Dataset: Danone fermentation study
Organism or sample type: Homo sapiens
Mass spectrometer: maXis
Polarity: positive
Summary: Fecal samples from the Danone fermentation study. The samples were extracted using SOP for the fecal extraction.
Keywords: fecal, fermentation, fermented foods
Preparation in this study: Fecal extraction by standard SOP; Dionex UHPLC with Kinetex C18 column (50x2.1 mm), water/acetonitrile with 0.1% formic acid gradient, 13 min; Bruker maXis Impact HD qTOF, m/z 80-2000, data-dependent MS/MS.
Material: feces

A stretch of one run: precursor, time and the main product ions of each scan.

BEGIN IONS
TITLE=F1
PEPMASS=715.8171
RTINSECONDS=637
715.818 999
712.145 320
712.421 201
264.174 198
712.808 191
713.570 191
711.334 174
87.040 167
712.584 160
612.400 153
486.310 150
713.841 147
337.097 140
403.242 140
512.890 130
157.105 126
713.451 126
524.339 123
712.475 123
712.965 123
501.299 119
672.999 116
END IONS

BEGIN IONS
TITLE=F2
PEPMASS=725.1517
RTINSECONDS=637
725.151 999
685.435 958
706.489 870
706.147 706
706.821 664
686.442 521
723.500 311
87.042 185
723.171 148
200.120 120
229.146 109
707.156 109
687.463 95
175.132 92
445.294 80
707.492 78
337.096 77
722.504 76
621.423 71
255.159 65
713.816 65
350.215 64
END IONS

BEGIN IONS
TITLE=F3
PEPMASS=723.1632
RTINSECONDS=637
685.432 999
686.441 358
706.159 338
87.043 281
720.804 122
721.437 120
718.166 105
721.477 98
337.110 96
706.481 90
719.525 77
101.098 68
720.542 68
685.352 63
115.074 60
687.427 60
719.987 59
438.796 57
719.479 57
264.172 56
598.254 56
719.817 54
END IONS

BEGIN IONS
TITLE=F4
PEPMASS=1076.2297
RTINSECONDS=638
1076.231 999
1073.245 184
87.043 176
1047.721 158
1048.720 149
1074.260 145
1073.752 144
1048.242 128
226.946 54
706.469 54
1072.892 49
1071.916 48
1053.734 42
337.092 41
735.492 40
319.206 39
980.629 39
1048.151 38
704.983 37
1009.756 37
1074.687 37
371.125 36
END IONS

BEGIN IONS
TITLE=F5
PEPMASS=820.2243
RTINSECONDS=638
820.226 999
706.495 470
818.574 458
802.892 358
706.162 304
438.300 283
706.104 254
816.543 246
87.044 229
765.513 221
365.131 208
394.234 208
806.540 204
816.089 204
818.243 204
99.082 200
817.741 196
817.066 179
200.122 175
818.088 175
803.213 171
695.454 166
END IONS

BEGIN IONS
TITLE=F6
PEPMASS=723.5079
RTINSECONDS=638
685.437 999
723.506 356
686.436 345
706.155 226
706.486 197
721.499 147
87.046 124
721.554 95
721.588 92
495.271 87
709.471 78
721.810 78
203.136 70
229.144 67
285.854 67
117.087 66
707.157 66
706.809 65
720.737 65
307.709 63
496.330 63
END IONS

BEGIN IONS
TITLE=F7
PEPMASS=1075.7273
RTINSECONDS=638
1075.736 999
1073.746 333
1048.227 289
1073.251 261
1047.728 217
87.046 198
1048.721 152
1053.220 150
1053.732 104
99.080 98
1052.723 98
1024.212 90
706.815 66
203.135 65
496.986 60
570.464 58
1049.215 54
341.191 52
782.798 52
1015.348 52
213.012 51
256.974 51
END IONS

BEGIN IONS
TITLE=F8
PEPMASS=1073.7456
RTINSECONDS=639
87.043 999
1054.215 521
1053.726 478
1071.773 464
117.090 428
1053.219 385
1071.303 343
1048.214 300
226.946 285
587.561 285
879.559 271
186.122 264
1070.782 264
296.939 250
1026.680 250
84.093 243
1052.728 243
1039.210 228
1069.638 228
711.501 221
920.520 221
182.844 214
END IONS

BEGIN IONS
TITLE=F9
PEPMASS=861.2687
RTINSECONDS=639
861.263 999
803.228 318
859.618 171
670.947 133
857.650 115
803.881 114
859.302 99
554.377 91
803.555 79
625.112 76
795.533 73
802.896 70
803.616 69
816.585 69
858.582 66
559.511 63
621.525 63
756.505 61
780.536 60
857.728 60
447.288 57
525.856 57
END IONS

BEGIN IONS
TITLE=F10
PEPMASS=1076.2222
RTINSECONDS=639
1076.225 999
1073.743 219
1047.731 159
1074.253 139
87.045 129
1048.237 118
1073.260 115
1053.210 69
99.079 66
1049.226 51
1049.157 47
1048.710 44
233.176 41
1072.276 40
989.173 38
1047.990 35
1053.748 35
1037.690 34
1048.776 34
1053.723 34
938.982 33
1061.709 33
END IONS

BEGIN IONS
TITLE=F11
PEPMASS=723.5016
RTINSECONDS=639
685.437 999
87.044 476
723.497 457
721.513 337
706.146 316
706.477 248
686.439 207
117.090 155
720.452 151
99.085 134
305.872 134
81.031 126
101.095 118
267.183 118
399.244 118
467.813 118
677.450 116
233.174 99
226.945 95
244.162 93
588.790 93
END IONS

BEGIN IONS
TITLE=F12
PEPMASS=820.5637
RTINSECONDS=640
820.569 999
818.577 316
87.044 302
818.931 252
803.214 243
817.600 170
81.029 146
806.884 146
818.065 146
803.626 141
807.457 138
255.158 135
264.178 135
713.972 132
802.872 132
706.813 126
473.287 123
295.866 120
487.305 120
133.093 117
798.058 117
363.243 111
END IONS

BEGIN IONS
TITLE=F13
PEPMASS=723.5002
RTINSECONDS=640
685.435 999
723.494 404
686.435 360
721.499 264
706.141 247
81.033 223
706.481 155
706.830 155
200.121 148
87.045 145
432.790 138
101.095 126
337.108 107
467.316 99
475.282 95
721.139 95
409.270 94
720.476 94
101.071 92
679.465 90
229.140 87
END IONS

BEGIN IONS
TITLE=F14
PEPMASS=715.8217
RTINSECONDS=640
715.814 999
712.154 188
714.166 161
648.581 142
713.840 134
338.119 122
712.475 122
712.831 122
353.244 117
331.206 112
429.282 103
481.549 103
647.557 103
117.091 100
568.882 100
713.441 100
108.086 98
216.921 93
435.286 93
313.720 90
233.174 88
711.832 88
END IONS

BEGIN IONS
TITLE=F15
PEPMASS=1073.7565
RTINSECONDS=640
1073.746 999
87.042 950
1071.793 413
1071.314 347
1053.185 337
1071.252 331
337.114 320
1052.728 315
1048.728 298
1070.260 298
1070.226 277
706.821 261
1053.738 255
158.967 239
1047.742 239
650.417 233
706.503 212
1070.780 212
1071.720 206
341.181 201
203.128 195
803.564 195
END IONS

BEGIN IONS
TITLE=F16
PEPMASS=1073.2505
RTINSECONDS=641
1073.246 999
87.043 655
1071.279 235
1053.225 222
1048.224 172
1070.786 134
1070.897 134
99.081 132
1053.741 123
157.120 119
1052.722 108
341.191 106
1070.184 97
255.062 92
821.551 92
100.082 90
719.489 90
744.508 90
337.101 88
540.491 81
117.085 79
912.657 79
END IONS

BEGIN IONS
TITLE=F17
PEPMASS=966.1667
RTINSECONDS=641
966.165 999
963.672 356
963.176 282
964.191 199
943.169 166
961.660 126
922.634 116
339.235 108
964.637 106
930.592 101
944.165 96
822.239 91
942.649 91
779.252 88
261.169 86
707.502 86
875.633 83
235.123 81
877.660 81
962.173 81
177.115 78
510.850 78
END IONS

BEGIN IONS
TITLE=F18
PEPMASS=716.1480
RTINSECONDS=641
716.155 999
712.809 404
87.044 393
713.846 383
244.163 362
257.159 357
714.514 357
81.030 316
266.840 305
157.124 295
713.478 290
714.159 285
296.201 274
337.100 264
547.024 259
561.360 238
445.978 228
99.078 223
316.977 217
351.728 202
489.343 197
108.085 191
END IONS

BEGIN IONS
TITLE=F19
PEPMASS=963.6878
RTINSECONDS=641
959.642 999
960.655 832
963.674 539
961.158 533
960.140 482
962.150 244
706.480 180
961.665 177
938.643 173
283.157 167
158.131 161
943.166 157
379.173 151
942.660 138
803.567 135
337.094 129
835.647 129
945.660 125
960.938 122
770.503 116
921.600 116
909.950 106
END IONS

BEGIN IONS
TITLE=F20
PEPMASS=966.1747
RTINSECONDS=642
966.163 999
963.697 218
963.186 214
921.607 200
177.121 139
962.665 131
101.069 92
186.131 88
226.946 84
943.150 84
157.123 80
942.668 79
942.631 77
706.499 75
929.844 73
262.205 69
796.575 69
922.998 69
456.175 65
961.404 65
964.179 65
236.955 63
END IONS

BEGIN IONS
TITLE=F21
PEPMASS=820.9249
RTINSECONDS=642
818.589 999
87.044 838
818.089 737
820.916 737
803.562 592
817.056 567
81.031 550
818.254 525
686.460 465
99.081 449
783.201 389
806.899 381
559.527 372
337.105 347
798.221 347
819.372 347
338.109 339
583.391 339
383.264 322
399.243 322
525.362 322
706.506 322
END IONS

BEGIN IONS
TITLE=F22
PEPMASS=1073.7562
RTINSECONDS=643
1073.757 999
87.043 513
1053.713 340
203.127 293
1052.717 264
81.031 186
313.194 183
1071.751 144
853.587 132
1053.207 132
1071.312 132
157.114 127
176.136 125
341.187 125
881.591 115
226.954 112
337.110 107
117.090 105
1070.741 103
1070.790 100
1055.163 95
940.651 93
END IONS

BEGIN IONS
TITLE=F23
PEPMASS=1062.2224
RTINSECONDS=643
1062.234 999
1059.777 273
1059.250 160
706.828 152
203.130 149
1060.286 144
337.115 129
811.881 113
817.085 113
1039.766 113
99.078 103
287.687 103
1039.247 100
226.950 93
739.518 93
913.630 90
661.517 85
745.496 82
273.188 80
373.247 80
621.415 80
1055.700 80
END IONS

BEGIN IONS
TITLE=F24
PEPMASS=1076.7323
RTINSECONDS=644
1076.738 999
1073.248 169
1074.257 155
1073.750 151
1074.773 117
87.044 74
1053.211 50
1047.725 41
1048.718 37
117.092 31
145.085 26
1053.735 23
853.604 21
1048.246 21
203.125 20
1052.729 20
1054.246 20
737.518 17
795.555 17
81.032 16
1049.228 16
989.690 16
END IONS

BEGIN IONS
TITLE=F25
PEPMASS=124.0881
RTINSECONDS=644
124.086 999
122.085 27
97.080 23
110.945 23
END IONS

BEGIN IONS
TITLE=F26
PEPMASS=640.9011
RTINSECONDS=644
337.105 999
638.613 537
325.198 503
638.925 427
313.202 296
638.547 289
108.083 282
282.189 276
283.265 262
515.329 262
638.400 262
101.071 255
338.104 234
282.237 214
157.118 207
638.508 207
603.077 200
436.976 193
221.137 186
389.269 186
432.996 186
203.132 179
END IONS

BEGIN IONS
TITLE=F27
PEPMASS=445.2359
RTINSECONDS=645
445.241 999
443.332 263
399.236 173
376.941 100
315.109 98
443.297 98
80.948 82
389.179 73
442.290 63
387.214 62
235.274 60
132.991 53
250.995 48
140.070 42
312.074 42
241.024 40
377.158 40
175.029 37
231.100 37
179.073 35
210.998 35
226.951 35
END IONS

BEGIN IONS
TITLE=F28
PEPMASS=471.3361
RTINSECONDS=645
471.331 999
337.102 371
191.108 72
148.990 68
202.021 64
307.022 54
338.108 51
361.146 51
132.987 49
400.982 49
115.958 45
278.149 45
427.356 45
286.095 43
435.281 41
469.269 39
120.984 37
303.064 37
449.086 37
451.353 37
132.177 35
226.957 35
END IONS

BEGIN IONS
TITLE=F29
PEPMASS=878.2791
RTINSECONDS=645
860.926 999
874.594 886
559.515 841
874.111 773
878.267 706
876.602 473
115.073 436
813.704 436
87.046 413
875.080 406
864.508 398
875.531 398
707.152 360
618.424 353
706.827 353
226.951 330
864.946 330
822.210 308
875.286 300
875.788 293
296.187 285
417.245 285
END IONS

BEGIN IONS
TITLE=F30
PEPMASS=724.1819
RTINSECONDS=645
724.177 999
685.443 858
87.043 361
686.438 341
244.164 295
563.392 210
305.875 203
437.286 186
447.297 165
706.152 164
337.108 163
215.148 157
722.213 157
603.412 154
722.183 154
233.176 148
389.254 148
721.486 148
331.219 147
175.133 141
END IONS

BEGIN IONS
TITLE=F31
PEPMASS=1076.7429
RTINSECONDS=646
1076.748 999
1074.274 197
1073.752 169
1074.778 111
87.044 98
1073.256 68
1073.230 65
1053.218 57
1052.723 33
117.093 29
1047.733 25
1053.732 25
81.031 24
603.411 19
737.503 19
101.099 19
1074.117 17
1074.991 17
99.081 17
853.565 16
851.549 16
447.307 15
END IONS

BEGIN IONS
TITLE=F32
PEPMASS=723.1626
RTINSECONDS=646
685.439 999
723.165 820
87.044 747
679.460 308
686.443 272
721.495 243
117.090 232
621.424 194
719.488 185
563.381 183
383.267 174
487.332 174
719.998 174
718.503 170
325.211 165
287.184 163
305.867 163
351.218 163
229.147 158
373.254 158
81.032 156
525.362 156
END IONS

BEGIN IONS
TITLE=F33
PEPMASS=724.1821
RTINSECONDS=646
685.435 999
724.186 860
686.437 297
117.090 260
467.315 260
267.178 239
621.422 229
87.041 222
679.459 222
305.875 220
389.261 205
175.130 198
81.031 188
505.328 187
215.148 185
718.507 177
722.203 163
331.209 162
371.243 157
722.514 157
438.287 150
END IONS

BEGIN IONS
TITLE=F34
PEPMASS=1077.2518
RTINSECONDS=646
1077.247 999
1075.731 632
1074.268 154
1074.758 79
87.046 67
1075.281 67
1073.244 63
1073.764 57
1053.737 32
157.123 30
1053.210 30
175.136 28
389.258 27
81.029 25
1048.226 24
853.573 24
1075.599 22
1049.226 20
1052.708 20
447.291 20
795.548 19
1047.739 19
END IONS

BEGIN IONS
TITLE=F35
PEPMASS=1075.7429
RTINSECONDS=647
1075.727 999
1073.759 178
1073.236 157
87.044 138
1053.743 90
117.092 75
1053.224 71
969.662 53
447.282 43
679.461 43
796.550 42
175.133 40
200.121 38
1054.228 36
233.174 33
879.927 33
737.455 32
951.654 31
215.144 31
313.199 30
854.599 29
1071.786 29
END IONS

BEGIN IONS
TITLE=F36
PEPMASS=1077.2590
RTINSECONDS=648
1077.253 999
1075.730 300
1074.772 139
1074.264 93
1073.764 56
1075.271 54
1073.251 43
853.585 33
87.046 26
679.446 22
1052.721 20
911.617 18
1027.726 17
1073.182 16
795.544 16
737.506 16
99.080 15
796.563 15
117.093 15
1053.231 14
1074.475 14
854.603 13
END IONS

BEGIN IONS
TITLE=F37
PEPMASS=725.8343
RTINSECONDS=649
725.833 999
724.180 92
723.847 77
685.435 62
117.090 32
679.458 29
686.437 28
505.336 27
87.044 25
99.080 24
215.143 24
305.871 24
175.131 20
267.177 20
157.122 19
325.217 19
724.240 18
718.181 18
723.493 18
409.273 17
233.175 16
244.169 16
END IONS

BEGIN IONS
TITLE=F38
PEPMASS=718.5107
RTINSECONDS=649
117.090 999
467.314 632
244.166 622
81.031 544
496.830 470
716.161 445
305.874 425
447.298 416
87.044 374
554.377 351
409.769 342
389.246 329
563.380 329
233.179 303
175.133 300
525.360 300
438.287 284
215.143 280
679.456 274
99.079 271
390.255 264
583.388 258
END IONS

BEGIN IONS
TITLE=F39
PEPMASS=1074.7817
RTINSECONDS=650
1074.778 999
621.423 500
87.045 413
679.462 401
505.346 342
795.544 306
175.133 295
1073.264 253
99.079 250
157.126 230
1072.794 225
1073.217 222
911.628 213
738.495 208
1071.804 188
796.557 177
854.529 152
157.101 146
969.654 143
389.249 138
563.380 138
1072.926 135
END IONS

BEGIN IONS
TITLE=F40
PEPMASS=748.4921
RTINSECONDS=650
726.167 999
725.830 943
725.497 842
726.513 343
744.838 182
726.852 172
748.493 165
745.838 145
744.495 135
615.576 127
746.657 121
725.695 109
745.560 107
725.154 105
745.511 99
745.204 95
709.487 93
332.240 85
309.285 83
661.442 83
616.586 77
679.464 77
END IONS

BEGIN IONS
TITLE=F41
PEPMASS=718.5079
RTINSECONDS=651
175.134 999
117.092 969
186.125 892
267.179 885
99.081 852
679.461 700
380.246 654
525.357 647
447.293 627
467.311 600
438.288 587
233.175 580
389.251 563
247.828 516
101.096 503
563.374 503
371.244 483
305.872 469
621.422 469
325.219 466
554.378 429
505.345 422
END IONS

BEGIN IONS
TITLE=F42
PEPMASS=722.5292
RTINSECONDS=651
305.871 999
447.292 846
679.456 831
505.335 766
685.441 749
247.832 744
563.379 613
467.313 610
496.326 603
99.082 593
389.253 576
496.832 561
175.133 549
117.091 535
273.184 455
306.200 450
554.876 430
325.217 425
87.044 416
325.888 408
438.288 403
233.178 401
END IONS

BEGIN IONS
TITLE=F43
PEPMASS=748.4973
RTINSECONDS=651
725.835 999
726.170 650
725.500 625
745.179 328
726.504 303
744.841 260
745.511 213
744.500 163
726.847 159
615.571 113
748.501 102
730.834 90
616.590 79
87.043 76
337.101 76
745.642 57
746.587 57
746.658 57
281.193 54
447.301 54
745.833 54
746.540 54
END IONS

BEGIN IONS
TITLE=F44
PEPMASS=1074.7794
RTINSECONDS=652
1074.775 999
911.633 200
621.423 179
854.585 173
87.045 171
795.540 160
1073.261 143
679.457 136
680.462 128
969.668 127
99.080 125
737.495 115
563.382 109
1071.812 103
912.634 102
505.331 95
447.296 86
1066.750 80
738.499 79
725.511 76
81.029 75
853.581 72
END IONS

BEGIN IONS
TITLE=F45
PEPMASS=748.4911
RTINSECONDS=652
725.828 999
726.170 902
725.501 702
744.491 340
744.806 279
744.850 264
745.514 219
726.502 218
615.588 211
745.170 210
726.833 140
748.491 97
307.213 93
701.491 82
724.804 81
720.226 68
615.630 64
745.289 61
312.186 58
371.257 56
326.885 55
367.935 55
END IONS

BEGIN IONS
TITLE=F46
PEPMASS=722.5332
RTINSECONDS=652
685.437 999
438.288 743
409.267 667
496.329 663
505.335 659
467.311 642
175.132 616
506.336 517
447.292 505
679.464 499
389.250 494
525.353 494
621.415 482
267.180 478
305.871 453
233.175 439
563.377 424
363.917 422
117.090 420
583.392 400
467.822 387
87.045 367
END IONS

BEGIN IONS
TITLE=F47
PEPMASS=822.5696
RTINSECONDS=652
822.572 999
820.561 412
820.913 303
820.232 180
615.579 142
186.122 114
380.748 101
87.044 77
821.046 76
819.901 71
818.579 65
814.925 64
175.131 60
726.507 57
785.526 56
554.369 55
99.081 54
320.750 54
438.292 53
807.223 53
616.573 52
725.499 52
END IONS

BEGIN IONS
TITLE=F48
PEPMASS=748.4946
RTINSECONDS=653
725.500 999
725.835 858
726.173 529
726.503 422
744.839 351
744.505 237
745.169 196
615.578 179
748.495 152
745.503 125
745.851 109
726.838 75
613.351 72
727.180 72
337.103 67
725.150 65
724.805 62
729.741 61
745.274 61
726.080 60
540.872 58
707.017 58
END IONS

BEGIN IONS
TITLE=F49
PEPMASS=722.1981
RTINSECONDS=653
467.309 999
438.289 782
447.295 779
496.334 744
389.252 735
496.833 725
505.338 725
679.460 680
685.433 564
99.081 558
563.374 521
525.356 504
244.165 493
331.214 451
621.424 445
186.122 439
117.092 397
680.463 381
215.146 362
325.219 355
286.860 345
380.246 345
END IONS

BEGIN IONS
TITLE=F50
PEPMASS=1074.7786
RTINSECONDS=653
1074.775 999
795.541 229
87.044 180
854.587 174
853.589 168
911.635 162
621.421 149
1072.287 148
969.664 140
226.950 131
505.328 123
680.461 123
215.161 115
679.462 115
117.091 114
1073.225 112
970.678 99
737.519 98
563.384 96
677.449 93
738.512 91
622.415 86
END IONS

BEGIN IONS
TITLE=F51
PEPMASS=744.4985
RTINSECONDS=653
744.506 999
725.831 990
725.499 732
726.166 661
726.501 328
742.839 299
742.513 237
741.195 109
87.043 104
334.885 92
741.522 91
726.843 86
319.207 83
741.497 74
724.749 63
741.995 62
99.081 58
233.175 58
334.794 55
699.489 55
145.092 53
322.217 51
END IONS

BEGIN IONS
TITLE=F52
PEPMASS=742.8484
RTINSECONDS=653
725.497 999
742.838 568
725.833 542
739.497 320
203.128 312
365.136 303
726.191 295
87.046 269
739.005 230
337.105 209
466.297 205
739.830 201
741.179 192
344.229 188
538.330 188
200.114 179
203.020 175
305.881 175
230.983 166
229.146 158
740.164 158
726.839 154
END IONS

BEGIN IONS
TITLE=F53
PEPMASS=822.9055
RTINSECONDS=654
822.905 999
821.257 196
820.573 191
820.922 141
819.906 136
615.577 105
616.584 98
820.248 94
821.049 84
438.286 83
505.341 79
819.577 62
389.254 61
725.827 61
186.125 59
819.853 57
725.492 56
795.529 56
768.889 52
820.735 51
818.935 47
554.370 46
END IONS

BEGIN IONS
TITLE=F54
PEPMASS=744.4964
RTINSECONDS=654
725.831 999
744.497 963
725.502 802
726.170 599
742.508 355
742.838 306
726.493 203
87.042 126
741.516 125
741.199 80
81.031 76
101.095 76
101.070 64
725.963 59
726.558 59
244.165 57
616.576 57
725.709 57
475.284 54
726.718 53
427.164 51
337.108 49
END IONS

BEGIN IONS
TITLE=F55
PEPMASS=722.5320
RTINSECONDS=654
679.464 999
621.422 992
447.294 976
409.268 953
117.091 928
496.329 776
438.289 730
467.307 728
505.335 687
389.252 661
186.125 655
563.380 648
99.080 616
233.178 593
248.167 547
305.872 539
87.044 535
175.134 533
363.919 531
496.831 526
525.354 523
383.263 505
END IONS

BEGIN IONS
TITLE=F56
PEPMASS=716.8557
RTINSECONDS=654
117.091 999
409.270 990
438.291 944
175.132 898
186.125 898
467.306 861
380.249 775
496.327 756
247.832 719
99.080 678
81.031 637
438.792 605
447.296 582
448.296 578
286.863 555
583.401 518
389.250 513
525.356 490
621.413 481
267.180 472
337.099 458
380.746 454
END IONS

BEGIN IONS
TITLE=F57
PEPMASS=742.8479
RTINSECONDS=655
725.499 999
725.828 688
742.844 605
87.043 426
741.193 352
258.164 317
337.101 275
81.032 208
738.995 199
349.206 154
616.589 150
740.021 150
313.196 128
615.577 125
729.477 125
341.190 122
354.237 122
408.216 118
END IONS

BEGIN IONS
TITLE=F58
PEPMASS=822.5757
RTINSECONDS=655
822.568 999
820.576 207
820.915 195
818.571 76
325.901 72
819.598 71
820.246 70
487.329 68
87.043 67
115.077 62
365.129 57
554.868 56
641.415 56
657.363 56
583.397 54
117.091 49
582.385 49
226.952 47
389.258 47
819.284 47
247.832 44
786.531 43
END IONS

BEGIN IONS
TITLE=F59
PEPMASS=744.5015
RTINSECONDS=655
744.498 999
725.835 611
725.493 579
726.168 435
742.506 283
742.850 183
87.043 156
726.505 153
742.998 88
200.124 66
81.030 58
295.857 52
740.851 51
226.958 46
206.138 44
365.146 44
229.140 43
741.526 39
203.123 36
725.316 36
726.292 36
742.724 34
END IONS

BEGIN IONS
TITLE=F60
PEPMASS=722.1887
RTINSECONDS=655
447.297 999
117.091 985
679.461 870
467.307 831
305.872 699
525.349 631
409.268 600
389.255 572
496.325 557
563.377 555
621.420 518
99.081 484
438.289 479
244.167 476
215.143 449
233.172 427
719.503 415
467.806 402
583.387 392
325.217 385
496.830 382
247.826 377
END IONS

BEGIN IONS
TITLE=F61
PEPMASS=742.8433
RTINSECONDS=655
725.496 999
742.845 685
725.825 424
87.042 363
425.216 288
741.185 238
337.103 235
729.153 220
726.178 197
302.214 189
524.346 185
631.398 174
739.263 163
374.279 159
257.164 155
315.198 151
231.156 148
705.447 148
726.862 148
626.341 144
677.440 144
719.502 144
END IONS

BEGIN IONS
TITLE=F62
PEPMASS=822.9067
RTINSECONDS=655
822.898 999
820.579 397
820.915 198
821.261 159
99.079 135
821.054 101
616.582 98
820.218 93
198.776 90
642.464 87
679.471 87
819.913 85
226.864 80
728.988 80
438.290 77
497.341 76
78.030 74
87.048 72
820.686 72
786.029 69
643.442 68
815.575 68
END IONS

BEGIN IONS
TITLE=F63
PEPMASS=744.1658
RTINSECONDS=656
744.167 999
725.495 578
725.833 487
742.516 265
726.168 257
87.043 182
226.952 117
726.501 109
741.527 97
365.142 87
741.986 69
417.257 60
466.296 57
338.111 52
741.146 49
287.173 48
742.302 46
157.119 46
408.263 46
99.080 44
81.031 43
258.163 42
END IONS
